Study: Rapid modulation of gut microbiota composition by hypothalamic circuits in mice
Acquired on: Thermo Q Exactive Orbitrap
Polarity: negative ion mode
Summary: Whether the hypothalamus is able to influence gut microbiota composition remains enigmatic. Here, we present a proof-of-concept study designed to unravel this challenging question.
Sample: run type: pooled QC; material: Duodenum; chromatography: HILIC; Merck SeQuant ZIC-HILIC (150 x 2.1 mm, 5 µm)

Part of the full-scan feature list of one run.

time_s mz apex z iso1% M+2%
727 149.047 1.0e6 - - -
730 112.053 2.0e6 - - -
733 91.004 2.1e8 1 2 1
733 219.099 8.0e5 - - -
736 91.002 1.5e6 - - -
736 80.975 1.4e6 - - -
736 117.021 8.2e5 - - -
739 61.988 4.4e6 - - -
746 146.967 2.1e6 - - -
749 175.073 1.1e6 1 7 -
755 174.089 7.5e6 1 6 -
755 61.988 4.8e6 - - -
755 131.084 1.8e6 - - -
755 237.084 9.5e5 - - -
762 91.004 2.2e8 1 2 -
765 214.049 2.6e7 1 5 -
765 282.036 7.0e5 - - -
768 112.053 2.0e6 - - -
772 261.028 1.7e6 - - -
775 231.932 1.9e6 - - -
778 133.016 2.0e7 1 4 1
778 91.001 1.4e6 - - -
781 112.053 1.9e6 - - -
781 96.970 1.3e6 - - -
781 245.984 1.3e6 - - -
781 205.084 1.2e6 1 7 -
784 61.988 5.8e6 - - -
794 61.988 6.1e6 - - -
797 146.967 1.7e6 - - -
797 267.146 7.0e5 - - -
810 91.004 1.9e8 1 2 -
810 302.101 5.1e7 1 10 2
810 242.080 5.4e6 1 7 -
810 559.204 2.5e6 1 17 -
813 386.033 7.3e5 - - -
816 161.058 7.5e5 - - -
820 231.932 1.6e6 - - -
832 91.004 2.0e8 - - -
836 191.068 1.4e6 1 5 -
845 91.004 1.9e8 - - -
845 61.988 6.6e6 - - -
845 235.954 8.9e5 - - -
865 146.967 3.1e6 - - -
878 91.004 2.0e8 1 0 1
881 228.065 1.7e7 1 6 1
881 92.008 4.7e6 - - -
881 168.044 2.6e6 1 4 -
904 96.961 4.3e6 - - -
904 231.932 1.8e6 - - -
904 194.928 9.7e5 - - -
930 91.004 2.0e8 1 2 1
939 91.004 1.9e8 1 3 1
955 61.988 7.0e6 - - -
955 187.862 9.4e5 - - -
955 158.980 8.2e5 1 12 14
955 160.843 7.1e5 - - -
965 91.004 2.0e8 - - -
971 154.063 1.3e7 1 6 -
971 163.075 3.1e6 - - -
971 133.015 2.6e6 - - -
971 217.058 1.7e6 1 7 -
971 91.001 1.5e6 - - -
978 61.988 6.4e6 - - -
984 92.008 4.7e6 - - -
987 91.002 1.4e6 - - -
991 173.105 7.1e6 1 6 -
991 89.025 3.6e6 - - -
994 91.004 2.0e8 - - -
994 93.009 2.1e6 - - -
1007 187.862 7.8e5 - - -
1016 235.954 8.8e5 - - -
1023 91.001 1.5e6 - - -
1052 61.988 6.7e6 - - -
1055 91.004 2.0e8 - - -
1077 91.004 2.1e8 1 2 -
1094 91.004 2.0e8 - - -
1100 91.002 1.5e6 - - -
1123 92.008 4.7e6 - - -
1123 93.009 2.1e6 - - -
1123 162.840 1.4e6 - - -
1126 146.967 8.1e6 - - -
1126 89.025 3.6e6 - - -
1148 91.004 2.1e8 1 2 -
1158 93.009 2.1e6 - - -
1161 91.004 2.1e8 - - -
1180 61.988 6.2e6 - - -
1187 160.843 2.1e6 - - -
1187 162.840 2.0e6 1 3 -
1187 91.001 1.5e6 - - -
1190 61.988 6.1e6 - - -
1193 91.004 2.0e8 - - -
1193 187.862 4.8e6 1 3 63
1193 216.877 7.7e5 - - -
1196 146.967 8.7e6 - - -
1196 214.881 2.3e6 - - -
1196 93.009 2.1e6 - - -
1203 91.001 1.4e6 - - -
1212 91.004 2.0e8 1 0 -
1232 91.002 1.5e6 - - -
1235 174.957 2.6e6 1 4 1
1238 91.004 2.1e8 1 2 -
1244 91.004 2.0e8 1 3 -
1267 146.967 8.9e6 - - -
1267 89.025 3.4e6 - - -
1277 93.009 2.2e6 1 3 -
1277 162.840 2.0e6 - - -
1290 92.008 4.6e6 - - -
1293 146.967 9.1e6 - - -
1312 91.004 2.0e8 1 2 1
1345 91.002 1.5e6 - - -
1351 92.008 4.8e6 - - -
1358 162.840 2.1e6 - - -
1370 160.843 2.2e6 - - -
1370 190.929 8.7e5 - - -
1374 189.859 3.4e6 1 2 15
1374 216.877 9.7e5 - - -
1377 91.004 2.2e8 1 2 1
1386 126.937 1.3e6 - - -
1393 91.004 2.0e8 - - -
1396 146.967 9.0e6 - - -
1422 243.899 2.4e6 - - -
1422 192.929 1.0e6 1 4 38
1425 91.001 1.4e6 - - -
1428 245.895 8.7e5 - - -
1441 91.004 1.9e8 - - -
1454 91.004 2.0e8 - - -
1454 93.009 2.1e6 - - -
1483 91.004 2.0e8 - - -
1502 91.004 1.9e8 - - -
1515 91.004 2.0e8 1 0 -
1541 93.009 2.0e6 - - -
1541 119.948 1.0e6 - - -
1544 91.004 1.9e8 - - -
1544 160.843 3.3e6 - - -
1553 91.001 1.3e6 - - -
1563 91.004 1.9e8 - - -
1563 146.967 1.0e7 1 1 -
1563 129.977 1.0e6 - - -
1566 241.899 1.5e6 - - -
1566 132.869 7.0e5 - - -
1582 89.025 2.1e6 - - -
1598 160.843 4.1e6 - - -
1608 91.004 1.7e8 1 2 1
1608 68.996 6.9e5 - - -
1627 91.004 1.8e8 - - -
1630 235.954 8.6e5 - - -
1633 146.967 1.1e7 1 0 -
1633 68.996 8.0e5 - - -
1637 91.004 1.7e8 1 0 -
1643 68.996 7.2e5 - - -
1649 216.877 2.2e6 - - -
1653 214.881 7.9e6 - - -
1653 191.856 1.5e6 - - -
1653 159.880 1.2e6 - - -
1665 68.996 7.9e5 - - -
1669 61.988 9.6e6 - - -
1669 91.002 1.3e6 - - -
1672 91.004 1.6e8 - - -
1672 164.837 2.0e6 - - -
1672 93.009 1.6e6 - - -
1672 185.866 9.4e5 - - -
1675 89.025 1.5e6 - - -
1685 89.025 1.4e6 - - -
1688 187.862 1.6e7 - - -
1688 189.859 9.7e6 1 3 -
1688 160.843 7.5e6 - - -
1688 162.840 6.8e6 - - -
1688 161.877 7.8e5 - - -
1691 91.004 1.5e8 - - -
1691 61.988 9.6e6 - - -
1691 86.000 8.5e5 - - -
1691 68.996 8.2e5 - - -
1701 91.004 1.5e8 - - -
1701 89.025 1.3e6 - - -
1704 68.996 8.9e5 - - -
1710 92.008 3.1e6 - - -
1717 68.996 1.0e6 - - -
1720 160.843 8.7e6 - - -
1720 162.840 8.5e6 - - -
1720 92.008 3.1e6 - - -
1720 164.837 2.6e6 1 3 -
1733 91.004 1.3e8 - - -
1739 68.996 1.1e6 - - -
1752 68.996 1.0e6 - - -
1752 133.015 9.6e5 - - -
1758 91.004 1.2e8 - - -
1758 61.988 9.5e6 - - -
1761 89.025 1.1e6 - - -
1765 61.988 1.0e7 - - -
1765 86.000 1.1e6 - - -
1774 149.996 4.7e6 - - -
1774 89.025 8.8e5 - - -
1787 61.988 9.0e6 - - -
1790 68.996 1.1e6 - - -
1790 80.975 9.8e5 - - -
1794 61.988 9.2e6 - - -
1794 121.945 9.4e5 - - -
1800 149.996 5.2e6 - - -
1800 80.975 9.9e5 - - -
1810 132.993 7.8e5 - - -
